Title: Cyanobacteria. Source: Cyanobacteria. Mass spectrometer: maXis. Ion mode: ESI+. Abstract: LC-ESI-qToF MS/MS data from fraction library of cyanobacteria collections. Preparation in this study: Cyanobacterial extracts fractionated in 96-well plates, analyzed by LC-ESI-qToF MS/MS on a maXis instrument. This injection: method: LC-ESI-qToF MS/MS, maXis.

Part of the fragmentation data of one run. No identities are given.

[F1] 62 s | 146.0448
strong (>30%): 97.9931 105.9793 106.9993 114.9844 116.0034 123.9903
medium (5-30%): 115.9821 117.0025 124.9866 134.9169

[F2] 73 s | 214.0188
strong (>30%): 106.9990 116.0040 137.0002 146.0064
medium (5-30%): 97.9964 117.0026 125.0107 137.9986 147.0057 176.0072

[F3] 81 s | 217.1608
strong (>30%): 107.0001 146.0065
medium (5-30%): 97.9923 116.0061 117.0012 134.9570 137.0003 138.9981 176.0081 177.0074

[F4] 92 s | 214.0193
strong (>30%): 137.0009 146.0057
medium (5-30%): 106.9989 116.0053 134.9772 135.0520 137.9976 147.0034 176.0087 177.0075

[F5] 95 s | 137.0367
strong (>30%): 97.9938 106.9992 116.0056
medium (5-30%): 98.9950 100.0035 105.0326 107.0961 116.9990 125.0102 130.9940

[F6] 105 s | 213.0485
strong (>30%): 137.0003 146.0057
medium (5-30%): 97.9937 106.9991 116.0051 134.9771 137.9987 138.9993 147.0041 176.0076

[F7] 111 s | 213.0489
strong (>30%): 137.0012 146.0060 147.0064 176.0065
medium (5-30%): 97.9910 106.9973 116.0050 125.9836 127.9737 135.0494

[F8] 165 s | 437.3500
strong (>30%): 156.0986 195.1391 225.0327 243.1063 278.9003 298.0250 316.1507 341.1212 358.0891 417.5125

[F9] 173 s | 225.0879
strong (>30%): 93.0348 131.0860 133.1009 163.1108 163.1471 190.0852 191.1070 209.1224 223.0992 223.1318

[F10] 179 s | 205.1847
strong (>30%): 178.1201
medium (5-30%): 162.9733 167.0104 171.0217 179.1237
weak (<5%): 123.9829 146.0461 153.0140 176.0951 178.0610

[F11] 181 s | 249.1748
strong (>30%): 165.0996 168.9981 173.0964 183.0526 184.0365 196.9556 198.0741 206.0468 206.1310 247.1721

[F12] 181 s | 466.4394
strong (>30%): 412.2854 413.2896 430.2931
medium (5-30%): 185.1309 227.1449 319.2434 337.2498 338.2534 431.2939 448.3075

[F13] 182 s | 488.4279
strong (>30%): 84.8827 179.0154 211.1331 231.1386 240.9540 287.1345 323.1729 413.1371 417.1466 470.3010

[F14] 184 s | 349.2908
strong (>30%): 103.0557 107.0486 168.0940 193.1058 201.0901 235.1245 269.1251 322.1186 331.1918 347.1855

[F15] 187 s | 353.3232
strong (>30%): 105.0712 144.0237 165.1251 169.0835 201.0930 275.1185 277.1386 324.1144 351.2121 351.2559

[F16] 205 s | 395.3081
strong (>30%): 207.0967 214.1223 249.1161 267.1189 268.1256 319.1467 345.1978 361.1990 393.1863 393.2257

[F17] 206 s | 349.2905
strong (>30%): 207.0983 347.1834
medium (5-30%): 187.0706 203.1065 208.1015 260.1357 262.1537 303.1569 331.1868 332.1953

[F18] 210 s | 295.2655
strong (>30%): 263.1609 277.1765
medium (5-30%): 151.1105 160.1328 163.1123 264.1700 276.2003 277.2133 293.2043 293.2412

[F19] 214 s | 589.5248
strong (>30%): 317.1687
medium (5-30%): 223.1673 229.0783 255.1972 256.1979 279.1281 297.1359 315.1527 318.1716 551.3276

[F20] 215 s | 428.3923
strong (>30%): 255.1952 279.1244 297.1344 311.1513
medium (5-30%): 256.1973 274.1681 283.1753 293.1457 315.1488 329.1624

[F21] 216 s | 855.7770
strong (>30%): 297.1364 583.3511 584.3513
medium (5-30%): 279.1250 280.1285 293.1420 311.1512 315.1465 329.1632 585.3555

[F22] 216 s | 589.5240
strong (>30%): 317.1695
medium (5-30%): 255.1943 279.1261 318.1719 565.3438
weak (<5%): 223.1682 241.1768 256.1978 489.2920 583.3526

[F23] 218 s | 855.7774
strong (>30%): 311.1541 583.3481
medium (5-30%): 279.1258 280.1302 297.1344 315.1408 329.1605 565.3499 566.3357 584.3551

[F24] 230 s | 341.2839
strong (>30%): 137.0197 221.1502 239.1647 293.1710
medium (5-30%): 143.0334 209.0885 222.1525 261.1407 263.1595 279.1555

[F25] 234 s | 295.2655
strong (>30%): 160.1335 293.1706
medium (5-30%): 140.9918 189.1735 193.1204 235.1630 261.1385 277.1763 279.1562 293.2419

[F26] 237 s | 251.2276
strong (>30%): 105.0704 123.0795 179.1427 193.1581 222.1250 225.1877
medium (5-30%): 106.0711 120.0882 194.1649 203.1409

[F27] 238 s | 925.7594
strong (>30%): 637.3222 922.0076
medium (5-30%): 180.9762 204.9773 271.1616 311.1813 355.1406 638.3215 643.3377 923.0129

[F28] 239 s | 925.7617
strong (>30%): 311.1820 637.3222 638.3271 643.3416 922.0090 923.0109
medium (5-30%): 148.9894 206.9927 355.1470 367.1430

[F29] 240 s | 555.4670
strong (>30%): 235.0997 267.1257 285.1361
medium (5-30%): 265.1745 268.1290 286.1425 303.1457 311.1811 368.1874 369.1557

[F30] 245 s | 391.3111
strong (>30%): 311.1824
medium (5-30%): 137.0191 167.0716 221.1496 247.1492 312.1840 317.1516 357.2083
weak (<5%): 140.9860 150.9855

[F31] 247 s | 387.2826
strong (>30%): 311.1821
medium (5-30%): 147.9836 188.0669 217.0696 221.1463 246.7834 282.1400 287.1653 295.1163 312.1832

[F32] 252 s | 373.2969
strong (>30%): 293.1709
medium (5-30%): 140.9835 152.9796 169.0525 187.0666 196.0686 229.1013 253.1058 294.1725 314.1551

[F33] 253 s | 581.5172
strong (>30%): 293.1725 311.1829
medium (5-30%): 179.1389 239.1656 294.1724 312.1847 315.1528 579.3167
weak (<5%): 251.1378 313.1284

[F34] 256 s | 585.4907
strong (>30%): 312.1849 315.1529
medium (5-30%): 137.0195 179.1418 293.1716 294.1725 311.1816 313.1880 316.1574 521.2897

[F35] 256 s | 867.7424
strong (>30%): 277.1107 295.1204 309.1345 313.1315 315.1546 327.1448 595.2903 597.3322
medium (5-30%): 293.1726 601.3096

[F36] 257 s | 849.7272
strong (>30%): 295.1221 309.1362 315.1514 579.3212 580.3213
medium (5-30%): 277.1094 313.1341 327.1459 345.1619 585.3365

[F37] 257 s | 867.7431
strong (>30%): 293.1723 295.1202 309.1378 595.2908 596.2979 597.3321 598.3306
medium (5-30%): 277.1115 327.1481 345.1562

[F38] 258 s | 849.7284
strong (>30%): 579.3207
medium (5-30%): 277.1102 295.1214 309.1360 315.1538 327.1468 345.1615 580.3223 581.3311 585.3362

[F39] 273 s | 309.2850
strong (>30%): 138.0273 155.1046 193.1268 199.1666 230.8911 234.0248 249.1867 279.1578 307.1591 307.1873

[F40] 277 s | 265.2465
strong (>30%): 135.0513 159.1288 187.1213 204.9660 221.1902 227.1842 244.0684 250.1078 263.1274 263.1592

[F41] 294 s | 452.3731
strong (>30%): 189.1270 255.0501 289.1140 377.1158 391.2644 394.8660 406.1586 413.4572 430.1825 450.2125

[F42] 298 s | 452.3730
strong (>30%): 154.0868 236.2001 257.0594 310.2198 322.7699 382.2338 383.1524 390.9972 443.8758 450.2743

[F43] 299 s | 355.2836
strong (>30%): 133.0999 134.9774 205.9158 279.1958 286.9362 288.9338 325.1774
medium (5-30%): 301.0767 307.1523 326.2463

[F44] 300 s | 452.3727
strong (>30%): 180.9484 252.0753 276.2092 288.1711 301.1837 336.1533 375.1422 406.2232 413.1501 424.2321

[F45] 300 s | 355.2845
strong (>30%): 105.0694 133.0426 197.2269 223.1715 277.1425 277.1809 279.1934 291.1919 321.0845 325.1775

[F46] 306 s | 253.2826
strong (>30%): 179.1424 180.1453 193.1569
medium (5-30%): 101.0579 124.1249 137.0587 162.0461 175.1476 177.1253 180.1222

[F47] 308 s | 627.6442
strong (>30%): 325.2347
medium (5-30%): 275.1590 325.1977 326.2369 327.2336
weak (<5%): 211.0785 277.1791 326.2020 414.0158 524.3641

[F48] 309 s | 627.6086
strong (>30%): 325.1978 325.2330 326.2370
medium (5-30%): 155.0391 221.1507 229.0704 275.1620 308.1926 323.1635 326.1984

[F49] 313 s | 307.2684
strong (>30%): 207.1009 240.9914 293.1761 305.1562
medium (5-30%): 182.9828 248.9770 271.1668 288.2382 293.1439 305.2046

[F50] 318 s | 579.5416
strong (>30%): 277.1750 325.1974
medium (5-30%): 151.0371 224.0941 278.1785 278.2135 294.1331 326.2024 357.1675 539.2126

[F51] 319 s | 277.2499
strong (>30%): 127.0392 135.0421 167.0049 179.9381 181.0180 181.9696 200.1155 233.1916 251.0591 275.1105

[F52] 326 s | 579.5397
strong (>30%): 325.1989
medium (5-30%): 151.0355 275.1600 277.1755 278.1823 279.1874 293.1665 326.2013
weak (<5%): 307.1856 327.2021

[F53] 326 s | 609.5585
strong (>30%): 309.2016 325.1980 326.1987
medium (5-30%): 151.0365 307.1880 308.1397 308.1901 310.2054 327.2047 353.6671

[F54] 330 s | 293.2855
strong (>30%): 47.9982 97.0677 134.9427 155.1111 160.1294 169.0217 187.0044 215.1481 264.8116 291.1976

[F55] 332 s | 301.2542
strong (>30%): 109.1028 113.0958 189.0943 192.9774 193.0493 264.1643 267.1316 271.1597 283.2774 299.2048

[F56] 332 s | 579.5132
strong (>30%): 279.1928 301.1746 325.1981
medium (5-30%): 151.0359 280.1937 302.1785 309.1814 321.1288 321.1769 326.1988

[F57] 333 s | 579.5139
strong (>30%): 279.1929 301.1732 325.1964 325.2327
medium (5-30%): 280.1993 302.1753 309.1830 321.1245 326.2344 577.3368

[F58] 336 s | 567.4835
strong (>30%): 279.1041 279.1922 297.1139 329.1397 535.3065
medium (5-30%): 280.1068 294.2104 301.1746 311.1330 536.3124

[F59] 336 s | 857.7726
strong (>30%): 301.1746
medium (5-30%): 302.1768 579.3630
weak (<5%): 313.1727 551.3508 552.3652 580.3676

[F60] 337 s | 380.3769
strong (>30%): 279.1937
medium (5-30%): 206.1148 280.1968 281.1936 295.1541 313.1652 330.2411 341.1623 362.2652 363.2635

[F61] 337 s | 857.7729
strong (>30%): 301.1750
medium (5-30%): 295.1606 302.1767 313.1664 551.3638 579.3608 580.3623
weak (<5%): 557.3807 597.3884 599.2975

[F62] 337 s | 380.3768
strong (>30%): 279.1910
medium (5-30%): 207.1157 235.1372 280.1971 281.1422 301.1753 302.1770 313.1700 330.2388 362.2645

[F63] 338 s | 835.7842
strong (>30%): 301.1756 579.3607
medium (5-30%): 302.1777 580.3622 581.3683
weak (<5%): 295.1585 303.1797 319.1834 551.3611 577.3345

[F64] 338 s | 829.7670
strong (>30%): 301.1751 573.3427 574.3451 579.3603
medium (5-30%): 302.1786 558.3808 575.3490
weak (<5%): 555.3439 571.3796 576.3408

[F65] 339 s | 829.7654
strong (>30%): 301.1741 573.3431 574.3481
medium (5-30%): 302.1757 575.3469 579.3607
weak (<5%): 196.8275 263.1339 557.3851 573.2669

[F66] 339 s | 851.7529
strong (>30%): 301.1719 551.3611 573.3451 579.3599
medium (5-30%): 295.1569 313.1702 317.1482 552.3641 574.3433 598.3684

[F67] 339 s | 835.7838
strong (>30%): 301.1744 579.3577
medium (5-30%): 302.1801 303.1757 551.3594 580.3647 581.3643
weak (<5%): 552.3706 574.3522 581.4073

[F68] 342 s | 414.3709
strong (>30%): 199.0972 240.0977 364.2226 396.2503 397.2526
medium (5-30%): 231.0856 241.1088 343.2550 365.2259 366.2386

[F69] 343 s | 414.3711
strong (>30%): 199.0979 301.1729 364.2236 396.2499
medium (5-30%): 185.0789 231.0842 240.0952 342.2446 382.2231 397.2536

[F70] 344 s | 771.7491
strong (>30%): 380.2753 396.2503 397.2515 414.2594 415.2640
medium (5-30%): 199.0967 240.0983 332.2573 398.2619 399.2693

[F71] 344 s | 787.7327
strong (>30%): 396.2484
medium (5-30%): 265.0446 351.7613 397.2550 398.2605 412.2218 412.2484 414.2547 500.0621 687.4904

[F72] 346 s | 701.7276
strong (>30%): 362.2665
medium (5-30%): 363.2173 363.2710 364.2836 365.2809 399.1916 438.1553 570.3315 635.3124 636.3199

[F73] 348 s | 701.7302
strong (>30%): 362.2664
medium (5-30%): 226.9444 301.1705 311.1931 363.2666 364.2809 378.2336 378.9575 431.1408 466.2124

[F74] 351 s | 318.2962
strong (>30%): 162.9718 179.1409 203.0618 207.0679 241.1829 243.0911 269.1438 270.1481 283.0965 316.2221

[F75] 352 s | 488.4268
strong (>30%): 231.1118 231.9747 232.0939 243.0809 250.0732 280.1949 310.1585 413.2875 431.6698 456.2664

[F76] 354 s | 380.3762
strong (>30%): 279.1925 280.1938 295.1609 301.1746 313.1714
medium (5-30%): 281.1415 281.1951 299.1491 302.1761 330.2414

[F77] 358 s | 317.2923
strong (>30%): 105.0675 144.1459 191.1219 201.0795 219.0982 233.2647 253.1001 269.1478 281.1686 287.1562

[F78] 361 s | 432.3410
strong (>30%): 137.0204 149.9457 158.0438 183.7749 215.1070 312.1484 321.6800 324.1471 373.1389 373.1658

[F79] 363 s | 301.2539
strong (>30%): 95.0861 139.0741 179.1381 239.1724 247.1679 258.2857 263.9023 269.1483 284.2997 299.1623

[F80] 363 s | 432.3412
strong (>30%): 183.0231 201.8756 206.9219 246.0930 302.1788 303.1549 349.1688 420.1272 429.2546 430.7688

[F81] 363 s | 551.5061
strong (>30%): 217.1299 263.1331 279.1973 281.1441 293.2048 295.1574 313.1680 331.1785
medium (5-30%): 133.0654 314.1674

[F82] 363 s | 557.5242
strong (>30%): 301.1733
medium (5-30%): 291.1848 302.1760 303.1854 398.2220 429.2546 509.3553 537.3702
weak (<5%): 284.1487 332.1304

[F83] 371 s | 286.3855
strong (>30%): 179.1429 180.1422 284.2910
medium (5-30%): 90.9813 140.0449 205.1598 208.1747 220.9461 221.1505 239.0863

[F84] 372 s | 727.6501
strong (>30%): 247.2087 293.1882 295.1354 301.1722 351.9108 362.2654 363.2734 427.0316 622.8950 687.0109

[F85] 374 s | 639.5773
strong (>30%): 122.0257 226.9563 369.1600 387.1391 396.2524 424.9043 497.9821 554.8479 573.3438 580.0092

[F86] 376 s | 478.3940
strong (>30%): 221.1163 240.9761 301.1698 342.1553 379.2636 397.0378 409.1478 418.3105 433.3126 476.2663

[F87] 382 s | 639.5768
strong (>30%): 179.7939 199.0950 226.9533 257.1390 307.1766 362.9246 371.1683 618.0626 637.5178 639.5764

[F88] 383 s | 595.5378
strong (>30%): 150.0603 155.0675 233.1428 241.1644 287.1440 309.2200 340.1229 471.2524 494.1310 509.2721

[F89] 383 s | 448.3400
strong (>30%): 174.1009 195.1310 257.2571 293.1779 319.9337 379.8992 382.1752 383.1457 419.1898 422.3529

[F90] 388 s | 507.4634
strong (>30%): 127.0333 155.0690 156.0790 230.1118 243.1214 302.8886 309.2063 350.1440 431.1328 485.8163

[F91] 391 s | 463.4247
strong (>30%): 219.0953
medium (5-30%): 134.0947 135.0985 171.0209 180.9942 220.0975 242.9769 244.9680 378.1878 461.0611

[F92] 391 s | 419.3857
strong (>30%): 171.0743 196.0665 210.0482 221.0457 228.9365 309.2067 323.7073 347.1867 379.1248 415.3174

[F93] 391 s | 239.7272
strong (>30%): 125.0335 143.0897 179.1468 182.0853 193.1258 197.1545 203.1162 204.1209 218.1376 225.1438

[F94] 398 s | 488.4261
strong (>30%): 89.8612 144.1004 156.1063 158.9633 200.9552 251.0919 290.9237 333.1395 442.2382 485.4038

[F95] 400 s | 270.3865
strong (>30%): 120.1211 133.0288 152.0608 175.0922 191.1769 215.7935 229.0717 251.1632 251.1916 254.9393

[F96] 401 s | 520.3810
strong (>30%): 129.0521 162.9745 182.1710 185.0829 378.9074 409.1641 442.2049 453.1674 507.5009 517.2039

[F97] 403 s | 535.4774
strong (>30%): 220.9302 237.1462 238.1553 254.1585 293.1579 332.2154 333.2167 337.1831 350.2252 517.9376

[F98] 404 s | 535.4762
strong (>30%): 226.9526 237.1454 332.2180 464.2956 465.3000
medium (5-30%): 141.0712 226.1120 251.2169 341.3095 350.2296

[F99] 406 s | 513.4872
strong (>30%): 278.2112 310.2382 311.2411 481.3241
medium (5-30%): 137.1334 243.9380 312.2435 328.2512 442.3177 482.3278

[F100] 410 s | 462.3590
strong (>30%): 219.1061 224.1207 271.1468 274.1431 307.1349 384.7978 414.3199 416.1937 459.3063 460.2523
